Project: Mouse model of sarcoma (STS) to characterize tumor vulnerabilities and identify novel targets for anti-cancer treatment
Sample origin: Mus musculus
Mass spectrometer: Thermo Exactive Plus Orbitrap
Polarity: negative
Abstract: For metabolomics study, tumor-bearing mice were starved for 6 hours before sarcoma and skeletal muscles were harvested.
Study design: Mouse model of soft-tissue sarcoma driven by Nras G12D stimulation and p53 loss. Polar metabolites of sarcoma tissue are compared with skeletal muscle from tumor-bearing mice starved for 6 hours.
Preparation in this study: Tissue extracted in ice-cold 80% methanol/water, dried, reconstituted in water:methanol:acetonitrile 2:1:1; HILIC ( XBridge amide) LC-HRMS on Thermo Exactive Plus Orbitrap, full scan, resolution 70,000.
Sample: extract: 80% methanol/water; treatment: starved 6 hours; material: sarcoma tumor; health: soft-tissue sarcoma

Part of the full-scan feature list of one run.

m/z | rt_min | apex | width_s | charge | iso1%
246.065 | 7.00 | 3.6e4 | 27 | - | -
130.071 | 7.00 | 2.9e4 | 13 | - | -
281.115 | 7.00 | 1.7e4 | 9 | - | -
204.055 | 7.00 | 1.6e4 | 12 | - | -
120.016 | 7.00 | 1.5e4 | 20 | - | -
353.126 | 7.00 | 1.5e4 | 7 | - | -
308.066 | 7.00 | 1.4e4 | 10 | - | -
787.929 | 7.00 | 1.4e4 | 8 | - | -
126.056 | 7.00 | 1.4e4 | 20 | - | -
310.151 | 7.00 | 1.1e4 | 9 | - | -
167.071 | 7.00 | 1.1e4 | 20 | - | -
130.119 | 7.00 | 1.1e4 | 12 | - | -
121.014 | 7.00 | 9.9e3 | 18 | - | -
182.049 | 7.02 | 1.2e5 | 10 | - | -
314.065 | 7.02 | 1.2e5 | 16 | 1 | 10
129.019 | 7.02 | 8.2e4 | 35 | - | -
757.919 | 7.02 | 6.0e4 | 5 | 2 | 81
126.905 | 7.02 | 5.3e4 | 31 | - | -
244.094 | 7.02 | 3.3e4 | 8 | - | -
341.084 | 7.02 | 2.7e4 | 14 | - | -
277.120 | 7.02 | 2.6e4 | 16 | - | -
163.061 | 7.02 | 2.2e4 | 8 | - | -
797.968 | 7.02 | 2.2e4 | 7 | 2 | 115
304.034 | 7.02 | 2.1e4 | 7 | - | -
336.073 | 7.02 | 2.1e4 | 9 | - | -
259.022 | 7.02 | 1.9e4 | 21 | - | -
237.993 | 7.02 | 1.8e4 | 16 | - | -
205.065 | 7.02 | 1.7e4 | 8 | - | -
140.035 | 7.02 | 1.5e4 | 21 | - | -
156.067 | 7.02 | 1.4e4 | 14 | - | -
353.193 | 7.02 | 1.4e4 | 8 | - | -
146.082 | 7.02 | 1.4e4 | 10 | - | -
396.169 | 7.02 | 1.2e4 | 5 | - | -
768.460 | 7.02 | 1.1e4 | 7 | - | -
184.048 | 7.02 | 1.1e4 | 13 | - | -
743.921 | 7.04 | 1.9e5 | 7 | 2 | 70
285.094 | 7.04 | 1.2e5 | 8 | 1 | 10
713.910 | 7.04 | 1.1e5 | 7 | 2 | 70
773.934 | 7.04 | 9.0e4 | 7 | 2 | 76
278.088 | 7.04 | 8.2e4 | 16 | 1 | 11
145.051 | 7.04 | 4.9e4 | 21 | - | -
219.077 | 7.04 | 3.6e4 | 10 | - | -
227.079 | 7.04 | 3.3e4 | 8 | - | -
587.100 | 7.04 | 3.1e4 | 15 | - | -
768.965 | 7.04 | 2.8e4 | 5 | 2 | 58
218.123 | 7.04 | 2.7e4 | 18 | - | -
173.057 | 7.04 | 2.6e4 | 24 | - | -
346.056 | 7.04 | 2.6e4 | 24 | - | -
143.071 | 7.04 | 2.0e4 | 133 | - | -
828.986 | 7.04 | 1.8e4 | 8 | - | -
911.967 | 7.04 | 1.2e4 | 5 | - | -
238.095 | 7.04 | 1.0e4 | 5 | - | -
196.994 | 7.04 | 9.3e3 | 16 | - | -
194.068 | 7.06 | 2.8e4 | 10 | - | -
301.121 | 7.06 | 2.2e4 | 5 | - | -
159.066 | 7.06 | 1.9e4 | 14 | - | -
766.922 | 7.06 | 1.8e4 | 9 | - | -
144.067 | 7.06 | 1.4e4 | 31 | - | -
440.225 | 7.06 | 1.4e4 | 8 | - | -
296.099 | 7.06 | 1.4e4 | 6 | - | -
262.087 | 7.06 | 1.4e4 | 12 | - | -
301.131 | 7.06 | 1.4e4 | 7 | - | -
241.094 | 7.06 | 1.2e4 | 6 | - | -
226.083 | 7.06 | 1.2e4 | 7 | - | -
120.020 | 7.06 | 9.4e3 | 23 | - | -
168.034 | 7.08 | 6.8e4 | 10 | - | -
358.136 | 7.08 | 2.8e4 | 8 | - | -
410.148 | 7.08 | 2.2e4 | 10 | - | -
292.544 | 7.08 | 1.8e4 | 14 | - | -
155.046 | 7.08 | 1.7e4 | 12 | - | -
100.041 | 7.08 | 1.3e4 | 5 | - | -
160.977 | 7.08 | 1.2e4 | 16 | - | -
304.061 | 7.08 | 1.0e4 | 13 | - | -
233.078 | 7.08 | 1.0e4 | 5 | - | -
187.109 | 7.10 | 2.1e5 | 12 | 1 | 8
328.108 | 7.10 | 1.9e5 | 6 | 1 | 13
371.150 | 7.10 | 1.7e5 | 6 | 1 | 15
230.047 | 7.10 | 1.6e5 | 9 | 1 | 9
176.093 | 7.10 | 1.4e5 | 8 | - | -
125.001 | 7.10 | 1.4e5 | 14 | - | -
306.033 | 7.10 | 6.9e4 | 9 | - | -
235.076 | 7.10 | 4.6e4 | 8 | - | -
155.010 | 7.10 | 4.6e4 | 24 | - | -
196.073 | 7.10 | 4.0e4 | 13 | - | -
319.077 | 7.10 | 3.8e4 | 6 | - | -
188.036 | 7.10 | 3.5e4 | 8 | - | -
324.073 | 7.10 | 3.1e4 | 8 | - | -
253.119 | 7.10 | 2.7e4 | 8 | - | -
246.021 | 7.10 | 2.3e4 | 8 | - | -
167.013 | 7.10 | 1.9e4 | 12 | - | -
130.051 | 7.10 | 1.8e4 | 10 | - | -
175.044 | 7.10 | 1.8e4 | 8 | - | -
248.045 | 7.10 | 1.8e4 | 6 | - | -
265.123 | 7.10 | 1.6e4 | 5 | - | -
357.109 | 7.10 | 1.6e4 | 8 | - | -
206.002 | 7.10 | 1.6e4 | 6 | - | -
117.004 | 7.10 | 1.2e4 | 16 | - | -
374.993 | 7.10 | 1.0e4 | 13 | - | -
326.023 | 7.10 | 9.7e3 | 5 | - | -
171.006 | 7.10 | 9.3e3 | 10 | - | -
223.020 | 7.10 | 9.2e3 | 16 | - | -
179.056 | 7.13 | 2.9e5 | 10 | 1 | 7
215.033 | 7.13 | 2.1e5 | 13 | 1 | 6
159.015 | 7.13 | 1.9e5 | 19 | - | -
227.140 | 7.13 | 9.5e4 | 35 | 1 | 13
236.992 | 7.13 | 9.4e4 | 21 | - | -
221.093 | 7.13 | 9.2e4 | 10 | - | -
203.104 | 7.13 | 9.1e4 | 14 | - | -
290.056 | 7.13 | 8.0e4 | 9 | 1 | 17
220.996 | 7.13 | 6.9e4 | 18 | - | -
113.025 | 7.13 | 4.2e4 | 26 | - | -
369.134 | 7.13 | 4.0e4 | 6 | - | -
283.029 | 7.13 | 3.8e4 | 17 | - | -
299.007 | 7.13 | 3.2e4 | 19 | - | -
161.013 | 7.13 | 2.8e4 | 18 | - | -
173.093 | 7.13 | 2.7e4 | 10 | - | -
304.229 | 7.13 | 2.6e4 | 36 | - | -
213.124 | 7.13 | 2.5e4 | 13 | - | -
495.119 | 7.13 | 2.3e4 | 5 | - | -
143.035 | 7.13 | 2.3e4 | 9 | - | -
172.958 | 7.13 | 2.2e4 | 21 | - | -
264.023 | 7.13 | 2.1e4 | 8 | - | -
102.056 | 7.13 | 2.1e4 | 8 | - | -
209.067 | 7.13 | 2.0e4 | 8 | - | -
145.098 | 7.13 | 1.8e4 | 22 | - | -
238.990 | 7.13 | 1.8e4 | 18 | - | -
114.020 | 7.13 | 1.5e4 | 16 | - | -
149.041 | 7.13 | 1.4e4 | 6 | - | -
275.054 | 7.13 | 1.3e4 | 13 | - | -
252.970 | 7.13 | 1.3e4 | 20 | - | -
356.121 | 7.13 | 1.2e4 | 8 | - | -
197.055 | 7.13 | 1.2e4 | 8 | - | -
142.051 | 7.13 | 1.0e4 | 17 | - | -
178.087 | 7.13 | 9.7e3 | 20 | - | -
360.036 | 7.13 | 9.4e3 | 8 | - | -
174.993 | 7.15 | 3.2e5 | 18 | - | -
335.050 | 7.15 | 1.5e5 | 6 | - | -
320.092 | 7.15 | 1.4e5 | 6 | - | -
156.991 | 7.15 | 1.2e5 | 54 | - | -
202.987 | 7.15 | 6.7e4 | 17 | - | -
187.010 | 7.15 | 6.6e4 | 17 | 1 | 18
121.030 | 7.15 | 6.5e4 | 17 | - | -
258.146 | 7.15 | 4.6e4 | 15 | - | -
168.018 | 7.15 | 4.4e4 | 13 | - | -
241.012 | 7.15 | 4.0e4 | 6 | - | -
139.051 | 7.15 | 3.6e4 | 8 | - | -
307.067 | 7.15 | 3.5e4 | 12 | - | -
236.078 | 7.15 | 3.3e4 | 6 | - | -
132.982 | 7.15 | 3.1e4 | 14 | - | -
253.093 | 7.15 | 3.0e4 | 6 | - | -
234.976 | 7.15 | 2.5e4 | 22 | - | -
247.014 | 7.15 | 2.2e4 | 5 | - | -
359.015 | 7.15 | 2.0e4 | 12 | - | -
338.110 | 7.15 | 2.0e4 | 6 | - | -
348.088 | 7.15 | 1.7e4 | 5 | - | -
196.002 | 7.15 | 1.5e4 | 14 | - | -
238.050 | 7.15 | 1.4e4 | 10 | - | -
361.093 | 7.17 | 4.0e5 | 12 | - | -
128.035 | 7.17 | 3.4e5 | 7 | - | -
290.088 | 7.17 | 1.5e5 | 9 | 1 | 15
290.020 | 7.17 | 1.4e5 | 5 | - | -
345.098 | 7.17 | 1.0e5 | 5 | - | -
211.001 | 7.17 | 8.8e4 | 5 | - | -
116.035 | 7.17 | 7.4e4 | 5 | - | -
251.104 | 7.17 | 7.4e4 | 7 | - | -
232.975 | 7.17 | 6.2e4 | 18 | - | -
367.106 | 7.17 | 6.1e4 | 6 | - | -
267.099 | 7.17 | 6.0e4 | 7 | - | -
196.029 | 7.17 | 5.2e4 | 5 | - | -
160.062 | 7.17 | 4.7e4 | 5 | - | -
237.088 | 7.17 | 3.5e4 | 6 | - | -
218.067 | 7.17 | 3.2e4 | 10 | - | -
252.066 | 7.17 | 2.8e4 | 9 | - | -
378.106 | 7.17 | 2.8e4 | 5 | - | -
323.079 | 7.17 | 2.7e4 | 5 | - | -
286.061 | 7.17 | 2.4e4 | 8 | - | -
165.019 | 7.17 | 2.4e4 | 14 | - | -
195.044 | 7.17 | 2.3e4 | 9 | - | -
253.217 | 7.17 | 1.4e4 | 28 | - | -
165.005 | 7.19 | 1.3e5 | 6 | - | -
403.103 | 7.19 | 1.2e5 | 5 | - | -
147.030 | 7.19 | 1.2e5 | 17 | - | -
305.045 | 7.21 | 2.6e5 | 13 | - | -
416.059 | 7.21 | 2.5e5 | 3 | - | -
196.054 | 7.21 | 7.8e4 | 10 | - | -
541.073 | 7.23 | 3.0e5 | 5 | - | -
347.113 | 7.23 | 1.8e5 | 6 | - | -
896.078 | 7.23 | 1.5e5 | 7 | - | -
249.039 | 7.24 | 2.3e5 | 8 | - | -
999.616 | 7.24 | 2.2e5 | 6 | - | -
253.013 | 7.24 | 1.5e5 | 7 | - | -
204.971 | 7.26 | 1.4e5 | 6 | - | -
128.002 | 7.26 | 1.3e5 | 8 | - | -
108.977 | 7.26 | 9.3e4 | 11 | - | -
128.007 | 7.28 | 3.1e5 | 9 | - | -
787.036 | 7.28 | 8.3e4 | 10 | - | -
332.014 | 7.28 | 7.7e4 | 11 | - | -
493.017 | 7.28 | 7.4e4 | 8 | - | -
628.061 | 7.30 | 3.1e5 | 8 | - | -
771.062 | 7.30 | 2.4e5 | 6 | - | -
415.103 | 7.30 | 2.1e5 | 14 | - | -
536.997 | 7.32 | 1.6e5 | 10 | - | -
662.018 | 7.32 | 1.3e5 | 10 | - | -
646.050 | 7.32 | 1.1e5 | 10 | - | -
273.000 | 7.34 | 2.1e5 | 7 | - | -
333.010 | 7.34 | 1.2e5 | 6 | - | -
145.051 | 7.34 | 7.0e4 | 5 | - | -
288.975 | 7.34 | 6.2e4 | 6 | - | -
413.980 | 7.34 | 6.0e4 | 5 | - | -
206.010 | 7.36 | 3.2e5 | 7 | - | -
165.040 | 7.36 | 2.8e5 | 8 | - | -
146.082 | 7.36 | 1.7e5 | 6 | - | -
263.068 | 7.36 | 1.1e5 | 5 | - | -
211.039 | 7.36 | 8.7e4 | 5 | - | -
258.083 | 7.36 | 7.9e4 | 6 | - | -
221.984 | 7.36 | 5.3e4 | 6 | - | -
711.114 | 7.36 | 3.3e4 | 4 | - | -
283.993 | 7.36 | 2.8e4 | 5 | - | -
290.088 | 7.38 | 2.0e5 | 8 | 1 | 17
251.104 | 7.38 | 1.8e5 | 7 | - | -
261.053 | 7.38 | 1.5e5 | 5 | - | -
198.075 | 7.38 | 9.2e4 | 5 | - | -
321.061 | 7.38 | 8.8e4 | 4 | - | -
337.039 | 7.38 | 6.8e4 | 6 | - | -
239.986 | 7.38 | 4.8e4 | 8 | - | -
238.093 | 7.38 | 4.2e4 | 6 | - | -
600.112 | 7.38 | 4.1e4 | 6 | - | -
267.102 | 7.38 | 3.8e4 | 5 | - | -
112.041 | 7.38 | 3.7e4 | 7 | - | -
416.022 | 7.38 | 3.4e4 | 9 | - | -
281.249 | 7.38 | 3.1e4 | 14 | - | -
158.082 | 7.38 | 2.6e4 | 10 | - | -
277.026 | 7.38 | 2.6e4 | 10 | - | -
272.045 | 7.40 | 3.2e5 | 6 | 1 | 12
196.059 | 7.40 | 2.9e5 | 6 | - | -
256.068 | 7.40 | 2.5e5 | 6 | 1 | 16
158.119 | 7.40 | 1.6e5 | 6 | - | -
363.108 | 7.40 | 1.0e5 | 7 | - | -
818.596 | 7.40 | 9.5e4 | 17 | 1 | 47
202.108 | 7.40 | 9.1e4 | 6 | - | -
139.051 | 7.40 | 8.7e4 | 5 | - | -
155.010 | 7.40 | 7.2e4 | 11 | - | -
218.140 | 7.40 | 6.1e4 | 7 | - | -
507.186 | 7.40 | 5.9e4 | 4 | - | -
327.124 | 7.40 | 5.3e4 | 5 | - | -
792.581 | 7.40 | 4.2e4 | 17 | - | -
201.020 | 7.40 | 4.1e4 | 11 | - | -
221.060 | 7.40 | 3.7e4 | 6 | - | -
147.066 | 7.40 | 3.1e4 | 6 | - | -
334.082 | 7.40 | 3.1e4 | 7 | - | -
230.035 | 7.40 | 3.1e4 | 5 | - | -
892.611 | 7.40 | 2.9e4 | 16 | - | -
157.051 | 7.40 | 2.1e4 | 10 | - | -
816.580 | 7.40 | 2.1e4 | 14 | - | -
403.103 | 7.40 | 2.1e4 | 6 | - | -
308.126 | 7.40 | 1.9e4 | 5 | - | -
101.061 | 7.40 | 1.7e4 | 12 | - | -
150.002 | 7.40 | 1.5e4 | 12 | - | -
296.135 | 7.42 | 3.0e5 | 6 | 1 | 15
306.087 | 7.42 | 2.7e5 | 7 | - | -
442.193 | 7.42 | 1.5e5 | 5 | 1 | 24
262.130 | 7.42 | 9.0e4 | 6 | - | -
360.131 | 7.42 | 8.7e4 | 8 | 1 | 23
258.146 | 7.42 | 5.6e4 | 8 | - | -
212.033 | 7.42 | 5.2e4 | 5 | - | -
299.007 | 7.42 | 3.7e4 | 13 | - | -
180.034 | 7.42 | 2.7e4 | 7 | - | -
357.110 | 7.42 | 2.6e4 | 5 | - | -
172.142 | 7.42 | 2.5e4 | 16 | - | -
129.056 | 7.42 | 2.5e4 | 13 | - | -
189.077 | 7.42 | 2.2e4 | 7 | - | -
270.083 | 7.42 | 2.0e4 | 6 | - | -
198.044 | 7.42 | 1.9e4 | 5 | - | -
374.993 | 7.42 | 1.9e4 | 8 | - | -
343.038 | 7.42 | 1.5e4 | 7 | - | -
295.067 | 7.44 | 1.9e5 | 6 | - | -
259.130 | 7.44 | 1.7e5 | 11 | 1 | 13
369.121 | 7.44 | 1.4e5 | 7 | 1 | 14
202.987 | 7.44 | 1.1e5 | 13 | - | -
163.061 | 7.44 | 1.0e5 | 7 | - | -
242.052 | 7.44 | 1.0e5 | 8 | - | -
177.040 | 7.44 | 9.3e4 | 11 | - | -
308.135 | 7.44 | 8.7e4 | 5 | - | -
155.046 | 7.44 | 8.1e4 | 11 | - | -
267.110 | 7.44 | 8.0e4 | 7 | - | -
219.046 | 7.44 | 8.0e4 | 7 | - | -
302.055 | 7.44 | 6.3e4 | 11 | - | -
281.126 | 7.44 | 5.7e4 | 7 | - | -
115.076 | 7.44 | 5.2e4 | 20 | - | -
353.157 | 7.44 | 4.7e4 | 6 | - | -
164.072 | 7.44 | 4.2e4 | 14 | - | -
368.125 | 7.44 | 4.0e4 | 7 | - | -
232.975 | 7.44 | 3.7e4 | 16 | - | -
309.040 | 7.44 | 3.0e4 | 8 | - | -
111.009 | 7.44 | 2.9e4 | 8 | - | -
284.162 | 7.44 | 2.8e4 | 8 | - | -
227.067 | 7.44 | 2.6e4 | 10 | - | -
258.171 | 7.44 | 2.2e4 | 7 | - | -
159.066 | 7.44 | 2.1e4 | 10 | - | -
263.062 | 7.44 | 2.0e4 | 5 | - | -
212.068 | 7.44 | 1.9e4 | 5 | - | -
209.067 | 7.44 | 1.8e4 | 10 | - | -
167.021 | 7.44 | 1.7e4 | 12 | - | -
308.083 | 7.44 | 1.6e4 | 5 | - | -
265.075 | 7.44 | 1.5e4 | 13 | - | -
253.217 | 7.44 | 1.5e4 | 8 | - | -
236.971 | 7.44 | 1.4e4 | 8 | - | -
790.543 | 7.44 | 1.3e4 | 10 | - | -
241.093 | 7.44 | 1.2e4 | 5 | - | -
187.109 | 7.46 | 3.2e5 | 10 | 1 | 7
367.106 | 7.46 | 3.1e5 | 7 | 1 | 17
173.093 | 7.46 | 2.3e5 | 7 | 1 | 6
292.544 | 7.46 | 1.9e5 | 6 | 2 | 33
244.130 | 7.46 | 1.8e5 | 14 | 1 | 17
240.099 | 7.46 | 1.5e5 | 6 | - | -
218.067 | 7.46 | 1.3e5 | 6 | - | -
321.068 | 7.46 | 1.2e5 | 7 | 1 | 23
293.114 | 7.46 | 1.2e5 | 7 | - | -
269.088 | 7.46 | 1.1e5 | 7 | - | -
364.092 | 7.46 | 9.3e4 | 10 | - | -
125.024 | 7.46 | 8.6e4 | 10 | - | -
366.110 | 7.46 | 7.7e4 | 8 | - | -
168.067 | 7.46 | 7.3e4 | 6 | - | -
451.042 | 7.46 | 7.2e4 | 7 | - | -
608.079 | 7.46 | 6.8e4 | 6 | - | -
425.111 | 7.46 | 6.4e4 | 10 | - | -
367.173 | 7.46 | 6.3e4 | 7 | - | -
340.068 | 7.46 | 6.3e4 | 8 | - | -
243.135 | 7.46 | 6.0e4 | 16 | - | -
199.170 | 7.46 | 5.3e4 | 24 | - | -
125.001 | 7.46 | 5.1e4 | 14 | - | -
126.905 | 7.46 | 4.7e4 | 10 | - | -
196.002 | 7.46 | 3.8e4 | 10 | - | -
344.147 | 7.46 | 3.8e4 | 5 | - | -
320.056 | 7.46 | 3.8e4 | 7 | - | -
157.036 | 7.46 | 3.3e4 | 12 | - | -
283.029 | 7.46 | 3.1e4 | 13 | - | -
273.146 | 7.46 | 2.6e4 | 5 | - | -
240.000 | 7.46 | 2.5e4 | 14 | - | -
158.127 | 7.46 | 2.4e4 | 12 | - | -
255.072 | 7.46 | 2.3e4 | 7 | - | -
668.088 | 7.46 | 2.2e4 | 6 | - | -
158.989 | 7.46 | 2.0e4 | 12 | - | -
327.182 | 7.46 | 1.8e4 | 8 | - | -
424.115 | 7.46 | 1.7e4 | 8 | - | -
868.611 | 7.46 | 1.3e4 | 10 | - | -
277.050 | 7.46 | 1.3e4 | 5 | - | -
151.026 | 7.46 | 1.2e4 | 7 | - | -
237.993 | 7.46 | 1.1e4 | 13 | - | -
252.066 | 7.48 | 3.4e5 | 6 | 1 | 7
203.104 | 7.48 | 2.9e5 | 10 | 1 | 10
219.099 | 7.48 | 2.6e5 | 7 | 1 | 8
359.120 | 7.48 | 2.4e5 | 7 | - | -
356.060 | 7.48 | 1.7e5 | 7 | - | -
149.045 | 7.48 | 1.5e5 | 8 | - | -
205.065 | 7.48 | 1.2e5 | 6 | - | -
220.996 | 7.48 | 9.8e4 | 17 | - | -
187.010 | 7.48 | 6.5e4 | 16 | - | -
189.088 | 7.48 | 5.9e4 | 10 | - | -
166.018 | 7.48 | 5.9e4 | 10 | - | -
116.928 | 7.48 | 5.4e4 | 8 | - | -
225.062 | 7.48 | 5.1e4 | 8 | - | -
115.040 | 7.48 | 4.6e4 | 11 | - | -
204.051 | 7.48 | 3.7e4 | 8 | - | -
227.104 | 7.48 | 3.6e4 | 6 | - | -
253.057 | 7.48 | 3.4e4 | 10 | - | -
141.005 | 7.48 | 3.2e4 | 7 | - | -
144.067 | 7.48 | 2.5e4 | 11 | - | -
302.046 | 7.48 | 2.4e4 | 6 | - | -
248.071 | 7.48 | 2.2e4 | 6 | - | -
265.058 | 7.48 | 1.9e4 | 13 | - | -
281.070 | 7.48 | 1.7e4 | 7 | - | -
207.014 | 7.48 | 1.5e4 | 8 | - | -
247.014 | 7.48 | 1.5e4 | 6 | - | -
394.103 | 7.48 | 1.4e4 | 5 | - | -
257.043 | 7.48 | 1.2e4 | 12 | - | -
193.100 | 7.48 | 1.2e4 | 11 | - | -
188.056 | 7.50 | 3.4e5 | 7 | 1 | 7
156.991 | 7.50 | 2.3e5 | 16 | - | -
291.049 | 7.50 | 1.4e5 | 8 | - | -
261.047 | 7.50 | 1.0e5 | 8 | - | -
229.003 | 7.50 | 9.8e4 | 8 | - | -
142.020 | 7.50 | 7.7e4 | 17 | - | -
267.146 | 7.50 | 6.0e4 | 10 | - | -
153.017 | 7.50 | 4.3e4 | 8 | - | -
277.033 | 7.50 | 4.3e4 | 8 | - | -
112.017 | 7.50 | 3.5e4 | 8 | - | -
179.048 | 7.50 | 3.0e4 | 6 | - | -
202.072 | 7.50 | 2.9e4 | 6 | - | -
278.082 | 7.50 | 2.8e4 | 5 | - | -
605.175 | 7.50 | 2.8e4 | 5 | - | -
337.045 | 7.50 | 2.5e4 | 6 | - | -
317.126 | 7.50 | 2.4e4 | 7 | - | -
201.016 | 7.50 | 2.3e4 | 11 | - | -
231.036 | 7.50 | 2.1e4 | 7 | - | -
185.155 | 7.50 | 2.1e4 | 14 | - | -
215.104 | 7.50 | 2.0e4 | 9 | - | -
189.979 | 7.50 | 1.7e4 | 5 | - | -
175.061 | 7.50 | 1.4e4 | 6 | - | -
130.051 | 7.52 | 3.0e5 | 6 | - | -
